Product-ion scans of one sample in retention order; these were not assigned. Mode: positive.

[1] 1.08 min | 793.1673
137.094 | 21; 154.121 | 139; 172.133 | 999; 173.136 | 120

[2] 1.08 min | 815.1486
193.085 | 58; 194.116 | 999; 195.118 | 152; 216.097 | 54; 316.181 | 54; 644.013 | 585; 645.015 | 115

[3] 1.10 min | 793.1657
154.122 | 107; 172.133 | 999; 173.136 | 103

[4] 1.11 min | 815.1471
176.107 | 57; 194.114 | 999; 195.120 | 79; 212.123 | 53; 216.099 | 146; 644.007 | 446; 645.017 | 86; 789.398 | 82

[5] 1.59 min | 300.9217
95.085 | 421; 97.027 | 363; 137.097 | 224; 138.127 | 267; 154.122 | 999; 166.122 | 854; 196.132 | 429; 232.132 | 286; 250.143 | 580; 286.161 | 261

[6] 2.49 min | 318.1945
95.084 | 420; 111.044 | 608; 154.121 | 693; 166.121 | 524; 196.133 | 999; 218.154 | 230; 246.146 | 349; 264.158 | 491; 282.171 | 302; 300.179 | 606

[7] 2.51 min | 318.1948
95.085 | 284; 111.043 | 724; 137.095 | 347; 154.122 | 627; 166.120 | 380; 196.131 | 999; 246.149 | 424; 264.157 | 351; 282.170 | 279; 300.181 | 436

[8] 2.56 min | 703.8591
171.113 | 84; 189.087 | 78; 515.750 | 66; 517.131 | 79; 618.801 | 398; 619.292 | 330; 619.804 | 99; 643.928 | 69; 644.011 | 999; 702.290 | 94

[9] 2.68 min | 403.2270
74.032 | 57; 90.090 | 73; 131.005 | 81; 167.072 | 251; 168.078 | 94; 182.099 | 999; 183.096 | 112; 226.122 | 183; 227.127 | 74; 297.125 | 74

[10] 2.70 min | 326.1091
91.053 | 34; 120.080 | 30; 136.076 | 49; 209.014 | 170; 211.028 | 75; 224.037 | 999; 225.039 | 160; 226.032 | 75; 283.051 | 47; 284.059 | 41

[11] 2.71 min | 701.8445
561.691 | 70; 590.762 | 63; 592.792 | 53; 596.973 | 63; 622.026 | 125; 644.013 | 999; 645.003 | 176; 700.213 | 53

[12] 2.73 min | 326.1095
181.018 | 48; 209.011 | 248; 210.018 | 35; 211.029 | 85; 224.037 | 999; 225.040 | 153; 226.034 | 39; 266.047 | 35; 283.050 | 85; 284.060 | 116

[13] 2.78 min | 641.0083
414.201 | 261; 602.020 | 999; 617.010 | 270; 638.278 | 330

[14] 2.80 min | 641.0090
591.020 | 280; 602.022 | 999; 641.000 | 514

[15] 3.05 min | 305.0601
143.072 | 386; 151.075 | 160; 160.076 | 239; 188.070 | 999; 189.081 | 126; 200.117 | 79; 202.088 | 95; 206.115 | 106; 233.128 | 88; 248.153 | 76

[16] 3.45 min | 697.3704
226.950 | 44; 288.922 | 48; 331.198 | 41; 414.157 | 37; 479.196 | 45; 622.037 | 53; 695.176 | 39; 697.365 | 999

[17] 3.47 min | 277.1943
103.054 | 298; 105.069 | 219; 117.069 | 265; 131.048 | 476; 137.058 | 999; 144.080 | 194; 145.064 | 213; 151.074 | 473; 172.075 | 320; 188.070 | 383

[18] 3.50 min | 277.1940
103.054 | 287; 105.069 | 147; 119.048 | 200; 131.048 | 390; 137.059 | 999; 145.065 | 164; 151.075 | 283; 172.075 | 331; 189.077 | 165; 234.136 | 244

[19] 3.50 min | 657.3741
396.180 | 24; 657.369 | 999

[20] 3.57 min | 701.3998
120.081 | 88; 264.127 | 49; 355.044 | 46; 517.551 | 57; 622.027 | 125; 644.008 | 149; 654.607 | 54; 683.302 | 46; 701.397 | 999

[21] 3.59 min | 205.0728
92.048 | 123; 106.064 | 999; 107.072 | 730; 108.079 | 467; 122.060 | 274; 134.047 | 114; 136.075 | 743; 137.018 | 106; 166.020 | 381; 167.024 | 69

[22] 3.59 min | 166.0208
80.050 | 429; 84.960 | 196; 106.028 | 166; 108.045 | 155; 133.038 | 221; 134.048 | 914; 137.017 | 999; 137.999 | 173; 138.024 | 196; 166.019 | 526

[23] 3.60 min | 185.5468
80.049 | 58; 106.064 | 205; 107.072 | 216; 108.080 | 130; 122.060 | 150; 134.047 | 120; 136.075 | 380; 137.016 | 172; 166.019 | 999; 167.022 | 79

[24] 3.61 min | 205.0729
65.039 | 54; 79.054 | 68; 92.049 | 91; 94.063 | 102; 106.064 | 999; 107.071 | 449; 108.080 | 494; 122.060 | 218; 136.074 | 346; 166.018 | 113

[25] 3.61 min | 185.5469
80.049 | 75; 106.064 | 186; 107.072 | 185; 108.079 | 120; 122.059 | 131; 134.046 | 97; 136.075 | 360; 137.016 | 164; 166.019 | 999; 167.022 | 59

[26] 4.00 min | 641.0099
86.099 | 252; 303.050 | 240; 414.229 | 235; 470.230 | 272; 602.025 | 999; 638.292 | 235; 639.234 | 325; 639.295 | 451

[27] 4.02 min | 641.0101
302.146 | 272; 345.142 | 971; 346.151 | 448; 434.871 | 328; 470.226 | 556; 471.229 | 272; 602.020 | 428; 603.024 | 340; 634.721 | 292; 639.300 | 999

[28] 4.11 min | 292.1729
84.081 | 137; 178.077 | 999; 179.082 | 182; 190.074 | 133; 191.084 | 885; 192.087 | 133; 193.096 | 105; 204.093 | 189; 219.118 | 127; 220.120 | 98

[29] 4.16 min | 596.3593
343.165 | 402; 344.172 | 999; 345.178 | 593; 468.249 | 174; 469.255 | 179; 470.265 | 828; 471.268 | 225; 593.332 | 269; 594.336 | 125; 596.353 | 199

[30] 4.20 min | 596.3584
343.165 | 573; 344.173 | 999; 345.178 | 691; 468.246 | 169; 469.253 | 130; 470.265 | 593; 471.265 | 170; 593.335 | 328; 594.336 | 163; 596.355 | 186

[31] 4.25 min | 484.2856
180.100 | 105; 196.096 | 172; 209.102 | 102; 219.111 | 102; 235.146 | 104; 237.120 | 136; 424.224 | 294; 452.256 | 342; 453.262 | 195; 484.281 | 999

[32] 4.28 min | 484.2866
196.098 | 212; 221.130 | 66; 235.146 | 54; 252.155 | 58; 424.215 | 113; 426.207 | 52; 441.227 | 93; 452.259 | 225; 453.262 | 67; 484.280 | 999

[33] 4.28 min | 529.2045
173.056 | 620; 174.059 | 70; 262.933 | 36; 277.201 | 33; 287.145 | 43; 299.170 | 41; 449.242 | 999; 450.247 | 266; 450.978 | 39; 451.243 | 48

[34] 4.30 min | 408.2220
84.079 | 106; 191.082 | 139; 215.083 | 123; 216.094 | 309; 217.098 | 62; 231.116 | 487; 232.117 | 99; 276.174 | 999; 277.175 | 171; 278.182 | 60

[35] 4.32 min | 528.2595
164.015 | 351; 173.056 | 86; 196.042 | 334; 207.033 | 97; 238.053 | 826; 239.056 | 155; 291.207 | 999; 292.209 | 83; 449.236 | 174; 528.254 | 483

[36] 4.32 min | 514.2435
164.016 | 421; 165.022 | 78; 196.043 | 307; 207.032 | 111; 234.136 | 71; 238.051 | 999; 260.162 | 138; 261.166 | 73; 277.190 | 326; 514.238 | 368

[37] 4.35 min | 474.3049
124.075 | 228; 180.101 | 999; 181.105 | 295; 224.092 | 51; 262.979 | 57; 287.144 | 89; 303.172 | 446; 344.176 | 61; 412.228 | 65

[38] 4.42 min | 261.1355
115.052 | 191; 191.086 | 351; 203.083 | 132; 204.093 | 229; 205.100 | 128; 215.085 | 999; 216.092 | 828; 217.096 | 179; 228.090 | 108; 229.095 | 158

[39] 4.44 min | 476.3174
154.122 | 82; 172.135 | 58; 180.100 | 999; 181.103 | 214; 182.087 | 58; 183.089 | 56; 293.212 | 87; 324.932 | 55; 380.330 | 154; 381.336 | 88

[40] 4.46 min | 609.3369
124.075 | 95; 180.102 | 999; 181.108 | 113; 246.112 | 63; 301.153 | 89; 303.167 | 639; 304.173 | 113; 466.241 | 97; 484.240 | 62; 484.278 | 67

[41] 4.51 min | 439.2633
133.065 | 194; 135.079 | 107; 150.066 | 200; 151.074 | 102; 165.090 | 999; 166.093 | 161; 178.087 | 84; 192.100 | 172; 289.189 | 105; 439.260 | 382

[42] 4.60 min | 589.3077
299.138 | 278; 343.162 | 173; 392.198 | 91; 406.206 | 145; 421.237 | 144; 464.219 | 646; 465.222 | 636; 466.233 | 999; 467.238 | 138; 589.301 | 245

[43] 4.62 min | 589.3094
299.138 | 122; 348.205 | 168; 392.197 | 148; 405.203 | 98; 406.214 | 122; 421.236 | 227; 464.218 | 948; 465.224 | 808; 466.232 | 999; 467.234 | 222

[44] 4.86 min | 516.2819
162.112 | 999; 163.117 | 89; 287.122 | 55; 313.163 | 120; 355.175 | 54; 367.059 | 58; 457.203 | 176; 464.283 | 48

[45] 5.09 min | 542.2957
99.987 | 30; 102.094 | 26; 103.041 | 25; 162.112 | 999; 163.114 | 113; 381.180 | 54; 483.216 | 112; 484.220 | 30

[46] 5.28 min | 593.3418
124.082 | 63; 180.102 | 999; 181.104 | 73; 303.170 | 576; 304.172 | 151; 343.165 | 340; 344.166 | 61; 345.175 | 69; 468.250 | 64; 469.262 | 86

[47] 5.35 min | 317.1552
124.075 | 97; 180.101 | 999; 181.105 | 93; 204.029 | 100; 206.049 | 153; 222.042 | 136; 224.057 | 133; 240.056 | 167; 242.070 | 76; 258.063 | 64

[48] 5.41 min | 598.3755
126.088 | 27; 180.101 | 999; 181.105 | 157; 182.106 | 22; 303.172 | 100; 304.174 | 41; 305.186 | 56

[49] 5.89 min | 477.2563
395.224 | 105; 413.236 | 132; 414.237 | 87; 431.245 | 673; 432.253 | 229; 435.238 | 52; 449.261 | 999; 450.255 | 189; 451.258 | 112; 467.271 | 121

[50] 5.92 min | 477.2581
395.230 | 200; 411.203 | 120; 413.236 | 302; 431.248 | 683; 432.254 | 168; 449.258 | 999; 450.260 | 217; 453.245 | 56; 467.272 | 131; 468.275 | 49

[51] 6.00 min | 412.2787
133.102 | 62; 195.136 | 68; 215.180 | 94; 247.171 | 103; 263.199 | 71; 275.199 | 81; 339.268 | 131; 357.279 | 999; 358.282 | 240; 359.289 | 94

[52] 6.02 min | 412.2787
168.967 | 66; 175.151 | 80; 239.256 | 66; 247.168 | 126; 357.277 | 999; 358.281 | 161; 361.083 | 70

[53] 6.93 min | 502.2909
397.240 | 269; 398.243 | 49; 415.253 | 442; 416.255 | 140; 433.262 | 612; 434.266 | 136; 435.270 | 48; 437.251 | 22; 451.273 | 999; 452.277 | 230

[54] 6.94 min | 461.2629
397.241 | 687; 398.247 | 182; 415.252 | 620; 416.255 | 317; 433.260 | 982; 434.263 | 429; 451.272 | 999; 452.276 | 301; 453.279 | 66; 459.324 | 79

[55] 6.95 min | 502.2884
397.243 | 290; 398.250 | 46; 415.250 | 458; 416.258 | 149; 417.258 | 45; 433.262 | 617; 434.268 | 126; 451.272 | 999; 452.278 | 310; 453.272 | 53

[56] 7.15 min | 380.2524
72.960 | 55; 74.962 | 51; 80.948 | 81; 149.028 | 58; 321.212 | 382; 322.210 | 63; 339.220 | 999; 340.221 | 249; 357.232 | 427; 358.228 | 72

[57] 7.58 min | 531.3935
187.069 | 53; 194.934 | 74; 324.888 | 52; 531.387 | 999

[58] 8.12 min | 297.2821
69.070 | 725; 79.053 | 614; 81.069 | 762; 83.085 | 889; 93.069 | 999; 95.084 | 639; 97.064 | 475; 107.085 | 792; 121.100 | 641; 135.117 | 477

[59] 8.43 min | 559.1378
216.928 | 27; 223.062 | 23; 225.064 | 22; 227.035 | 20; 299.061 | 29; 300.068 | 23; 357.059 | 29; 360.062 | 22; 384.802 | 20; 559.132 | 999

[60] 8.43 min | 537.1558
73.047 | 275; 223.061 | 369; 225.041 | 281; 267.002 | 246; 281.050 | 230; 285.010 | 543; 299.062 | 330; 355.068 | 999; 356.069 | 316; 357.065 | 158

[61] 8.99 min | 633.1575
225.041 | 29; 288.007 | 24; 355.074 | 20; 356.066 | 26; 359.033 | 19; 361.033 | 29; 431.103 | 20; 631.433 | 20; 633.149 | 999

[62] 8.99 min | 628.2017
167.056 | 289; 223.064 | 687; 225.044 | 252; 281.052 | 249; 299.063 | 473; 355.070 | 999; 356.068 | 590; 357.072 | 293; 359.028 | 374; 371.096 | 425

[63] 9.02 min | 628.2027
223.063 | 365; 266.997 | 225; 281.048 | 170; 285.009 | 360; 299.061 | 401; 355.070 | 999; 356.070 | 383; 357.069 | 282; 359.028 | 258; 360.028 | 188

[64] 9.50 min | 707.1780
299.059 | 31; 341.016 | 16; 342.772 | 15; 355.071 | 20; 356.066 | 33; 357.072 | 34; 429.085 | 15; 431.081 | 16; 703.549 | 16; 707.170 | 999

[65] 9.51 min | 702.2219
223.063 | 392; 285.011 | 188; 297.082 | 209; 299.062 | 383; 300.060 | 181; 355.068 | 999; 356.072 | 298; 359.028 | 388; 371.104 | 562; 429.086 | 417

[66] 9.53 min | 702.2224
223.061 | 314; 285.008 | 153; 299.063 | 223; 355.070 | 999; 356.070 | 235; 359.029 | 424; 371.101 | 392; 373.093 | 155; 429.089 | 442; 431.090 | 166

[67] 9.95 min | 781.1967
167.055 | 61; 341.011 | 53; 355.066 | 116; 356.071 | 96; 357.063 | 68; 359.029 | 54; 372.101 | 66; 373.109 | 75; 429.084 | 49; 781.185 | 999

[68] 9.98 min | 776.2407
223.064 | 322; 299.062 | 457; 355.070 | 999; 356.069 | 444; 357.068 | 270; 359.027 | 477; 371.100 | 513; 372.101 | 300; 429.089 | 299; 430.089 | 166

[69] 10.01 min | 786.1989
284.805 | 54; 782.190 | 680; 783.188 | 999; 784.186 | 453

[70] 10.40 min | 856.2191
355.071 | 392; 356.071 | 331; 357.069 | 556; 358.068 | 198; 371.102 | 263; 372.106 | 197; 373.102 | 297; 430.090 | 194; 431.083 | 155; 856.209 | 999

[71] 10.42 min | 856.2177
299.059 | 161; 355.071 | 432; 356.071 | 292; 357.068 | 375; 358.069 | 134; 371.102 | 236; 372.102 | 171; 373.100 | 184; 430.087 | 102; 856.209 | 999

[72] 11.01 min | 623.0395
331.952 | 140; 393.976 | 203; 415.971 | 125; 455.989 | 139; 475.998 | 208; 477.990 | 284; 540.005 | 999; 541.005 | 102; 558.019 | 337; 623.031 | 876

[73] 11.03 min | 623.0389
287.945 | 96; 393.975 | 199; 413.980 | 117; 415.970 | 147; 455.992 | 187; 475.995 | 153; 477.988 | 332; 540.007 | 999; 558.010 | 190; 623.030 | 966

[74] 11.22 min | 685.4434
685.336 | 7; 685.436 | 999

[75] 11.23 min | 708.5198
495.260 | 286; 496.267 | 190; 551.329 | 657; 552.330 | 335; 607.390 | 999; 608.389 | 427; 663.454 | 977; 664.459 | 496; 665.468 | 115; 708.511 | 125

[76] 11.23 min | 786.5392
122.096 | 297; 124.086 | 999; 125.085 | 96; 216.924 | 84; 495.278 | 92; 551.332 | 340; 607.394 | 243; 608.388 | 149; 663.453 | 230; 664.461 | 180

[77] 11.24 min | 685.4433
685.436 | 999

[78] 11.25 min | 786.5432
122.095 | 493; 124.086 | 999; 125.087 | 161; 495.263 | 167; 551.330 | 323; 552.332 | 126; 607.392 | 347; 608.391 | 241; 663.460 | 397; 664.459 | 185

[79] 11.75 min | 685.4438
64.979 | 28; 158.962 | 26; 203.029 | 28; 226.951 | 20; 280.991 | 21; 293.139 | 19; 414.422 | 21; 415.300 | 21; 437.203 | 28; 685.435 | 999

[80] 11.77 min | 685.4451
132.987 | 369; 172.979 | 565; 216.919 | 252; 226.949 | 999; 291.117 | 317; 413.217 | 252; 554.010 | 252; 682.359 | 291; 683.606 | 256

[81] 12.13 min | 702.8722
90.975 | 53; 158.964 | 157; 226.951 | 999; 227.954 | 51; 294.937 | 43; 362.926 | 248; 430.913 | 142

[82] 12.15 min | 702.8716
90.976 | 58; 158.964 | 224; 226.951 | 999; 227.954 | 66; 294.937 | 95; 359.891 | 21; 362.927 | 231; 363.932 | 22; 430.915 | 165

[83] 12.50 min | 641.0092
534.688 | 335; 602.020 | 999; 622.032 | 538; 623.047 | 355; 641.007 | 461

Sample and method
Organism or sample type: Homo sapiens
MS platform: maXis
Study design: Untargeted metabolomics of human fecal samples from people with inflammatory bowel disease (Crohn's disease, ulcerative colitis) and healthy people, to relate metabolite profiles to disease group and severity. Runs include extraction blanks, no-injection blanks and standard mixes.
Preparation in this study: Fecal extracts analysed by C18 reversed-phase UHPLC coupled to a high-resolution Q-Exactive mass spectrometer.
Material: feces
Clinical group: Crohn's disease
Project: IBD Severity Part 2 Human Samples
Accession: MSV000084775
